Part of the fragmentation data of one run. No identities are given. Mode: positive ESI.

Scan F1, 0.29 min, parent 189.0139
LARGE, > 20 %: [171.1463 189.0138]
MEDIUM, 5–20 %: [84.0799 114.0653 117.0962 119.0198 124.0272 130.0804 130.9993 132.0975 139.0244 142.0368 172.1480 180.1050]

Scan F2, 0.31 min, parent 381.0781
LARGE, > 20 %: [203.0513 381.0763]
MEDIUM, 5–20 %: [204.0546]
SMALL, ≤ 5 %: [118.0859 145.0477 155.0312 200.0429 231.0905 272.0416 344.1272]

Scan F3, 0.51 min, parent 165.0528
LARGE, > 20 %: [123.0422 142.0334 147.0440 165.0535]
MEDIUM, 5–20 %: [86.0977 95.0461 119.0439 124.0215 129.1017 137.0301 144.0313 147.0171 149.0476 160.0404]

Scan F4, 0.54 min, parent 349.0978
LARGE, > 20 %: [155.0159 201.0229 219.0334 231.0821 291.0894 349.0956]
MEDIUM, 5–20 %: [112.0516 144.0199 173.0279 215.1344 243.0333 309.0288 347.1643 347.2326]

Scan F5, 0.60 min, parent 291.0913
LARGE, > 20 %: [161.0288 289.2071 291.0919]
MEDIUM, 5–20 %: [84.0459 84.0794 143.0168 167.0151 173.0293 185.0278 188.1146 203.0346 232.0876 276.1444 289.1418]

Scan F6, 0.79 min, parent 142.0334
LARGE, > 20 %: [97.9685 119.0157 124.0232 142.0330]
MEDIUM, 5–20 %: [102.0080 113.9599 114.9621 115.9738 120.0194 124.0751 128.0658 134.0240 137.0301 139.0386]

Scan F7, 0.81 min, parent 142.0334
LARGE, > 20 %: [97.9681 101.0066 119.0194 124.0240 142.0344]
MEDIUM, 5–20 %: [84.9574 85.0644 86.9141 100.9776 111.0146 113.9617 126.0190 131.9692 137.0314]

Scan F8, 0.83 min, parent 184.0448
LARGE, > 20 %: [97.9684 101.0073 110.0722 113.9629 119.0201 141.9576 142.0313 143.0178 156.0741 159.9687 161.0272 166.0473 179.0394]
MEDIUM, 5–20 %: [163.0206]

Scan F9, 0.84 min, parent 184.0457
LARGE, > 20 %: [97.9665 119.0171 141.9572 142.0346 148.0403 159.9677 161.0306 179.0366]
MEDIUM, 5–20 %: [98.9745 142.0904 142.9621 143.0153 162.0343 166.0559]

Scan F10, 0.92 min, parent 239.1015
LARGE, > 20 %: [84.0801 86.0969 127.0390 136.0715 138.0582 140.0315 147.1098 150.0513 158.0953 165.0534 182.0809 206.0666 222.0746]
MEDIUM, 5–20 %: [177.0043]

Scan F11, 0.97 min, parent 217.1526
LARGE, > 20 %: [155.9725 173.9819 217.1501]
MEDIUM, 5–20 %: [98.9785 116.0680 123.0402 132.9573 145.0514 150.9670 174.9674 175.0238 182.0796 189.0058 192.9772]

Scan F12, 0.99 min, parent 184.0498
LARGE, > 20 %: [97.9672 113.9625 116.9862 137.0277 141.9574 143.0058 143.0181 159.9679 160.0456 161.0282 162.0295 166.0459 179.0361 180.0401]

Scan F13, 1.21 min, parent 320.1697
LARGE, > 20 %: [175.1168 233.1252 261.1222 305.1590 320.1677]
MEDIUM, 5–20 %: [85.0292 112.0564 120.0745 146.0594 171.0811 189.0406 201.1240 216.0979 303.1513]

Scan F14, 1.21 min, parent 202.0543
LARGE, > 20 %: [132.0626 132.0988 157.1298 161.0273 179.0364]
MEDIUM, 5–20 %: [86.0928 112.1134 116.9762 119.0183 129.1397 149.1059 177.9847 184.0542 195.9621]

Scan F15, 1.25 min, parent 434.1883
LARGE, > 20 %: [434.1864]
MEDIUM, 5–20 %: [137.0447 138.0473 152.0544 166.0900 169.0998 201.0682 323.1602 416.1721 432.2188]
SMALL, ≤ 5 %: [84.0472 267.1826 345.1090 374.1747]

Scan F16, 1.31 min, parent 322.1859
LARGE, > 20 %: [322.1827]
MEDIUM, 5–20 %: [127.0485 163.0608 175.1141 177.9778 182.0440 209.1247 240.1050 250.1378 257.9871 301.0883 305.1539 320.1527 320.1912]

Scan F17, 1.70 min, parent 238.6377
LARGE, > 20 %: [120.0796 237.1217]
MEDIUM, 5–20 %: [84.0815 116.0723 121.0834 129.0985 201.1183 221.1210]
SMALL, ≤ 5 %: [85.0819 86.0947 141.1024 147.1085 152.0645 237.0882]

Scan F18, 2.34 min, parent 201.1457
LARGE, > 20 %: [86.0973 201.1423]
MEDIUM, 5–20 %: [87.0997 112.0862 132.1033 150.1146 169.1021 175.1189 177.0023 177.9733 179.1046 183.1054 184.0883 191.1154]

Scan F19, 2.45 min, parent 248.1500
LARGE, > 20 %: [155.1164 225.0887 248.1503]
MEDIUM, 5–20 %: [112.1102 119.0479 210.0632 226.0920 229.1979 240.1379]
SMALL, ≤ 5 %: [84.0825 113.0688 212.1713 227.1462 230.2044]

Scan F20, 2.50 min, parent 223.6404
LARGE, > 20 %: [84.0796 129.1001 159.0935 170.0582 188.0711 215.1272]
MEDIUM, 5–20 %: [87.0982 97.0282 115.0531 120.0780 132.0815 136.0881 159.0709 192.1230]

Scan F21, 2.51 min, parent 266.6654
LARGE, > 20 %: [84.0438 86.0952 87.1014 120.0780 129.1017 221.1030 229.1552 232.8839 265.1488]
MEDIUM, 5–20 %: [84.0834 126.0529 174.0646 217.1403 233.1124]

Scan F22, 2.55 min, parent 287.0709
LARGE, > 20 %: [287.0708]
MEDIUM, 5–20 %: [86.0950 104.0503 110.0706 120.0786 156.0780 171.1129 206.1485 211.0862 228.1434 229.1602 259.1071 271.1762 285.1876]

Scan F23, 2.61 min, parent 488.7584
LARGE, > 20 %: [121.0994 187.1037 215.1026 227.1271 245.1339 279.1307 381.7095 382.2138 488.7557]
MEDIUM, 5–20 %: [163.1089 191.1069 229.1546 486.2429 486.2803]

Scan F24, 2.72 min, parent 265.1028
LARGE, > 20 %: [120.0794 265.1030]
MEDIUM, 5–20 %: [84.0807 86.0973 132.0804 143.0874 166.0808 175.1210 217.1453 228.1259 236.1210 247.2313 248.1519 250.0676]

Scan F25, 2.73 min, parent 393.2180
LARGE, > 20 %: [86.0966 110.0692 128.1053 129.1002 228.1343 229.1170 273.1778 281.1103 391.2197]
MEDIUM, 5–20 %: [201.1212 219.1360 280.1312 287.1464 391.6681]

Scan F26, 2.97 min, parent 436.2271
LARGE, > 20 %: [84.0815 86.0971 120.0795 129.1018 136.0747 159.0868 185.1677 219.1463 237.1217 291.0634 294.1226 362.1370 419.1930 436.2228]

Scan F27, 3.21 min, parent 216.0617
LARGE, > 20 %: [130.0677 155.0429 157.0862 159.1030 172.0681 173.9772 187.0276 189.1098 198.0593 199.0522 199.9270 201.1107 212.2041 216.0639]

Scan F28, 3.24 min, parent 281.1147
LARGE, > 20 %: [143.0936 231.1058 281.1147]
MEDIUM, 5–20 %: [131.0002 161.0541 173.0938 222.1668 237.0949 243.1449 246.0542 261.1567 263.1050 268.1371 279.1519]

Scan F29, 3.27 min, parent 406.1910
LARGE, > 20 %: [86.0985 120.0805 136.0721 137.0795 147.1087 159.0877 166.0783 237.1231 238.1236 265.1217 304.1446 389.2372 401.2965 406.1866]

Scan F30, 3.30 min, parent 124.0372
LARGE, > 20 %: [124.0382]
MEDIUM, 5–20 %: [101.0077 113.9660]

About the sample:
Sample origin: Mus musculus
MS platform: maXis
Preparation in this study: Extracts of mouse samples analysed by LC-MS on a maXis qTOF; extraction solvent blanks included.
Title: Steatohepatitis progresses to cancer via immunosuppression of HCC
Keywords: HCC, NAFLD, NASH
MassIVE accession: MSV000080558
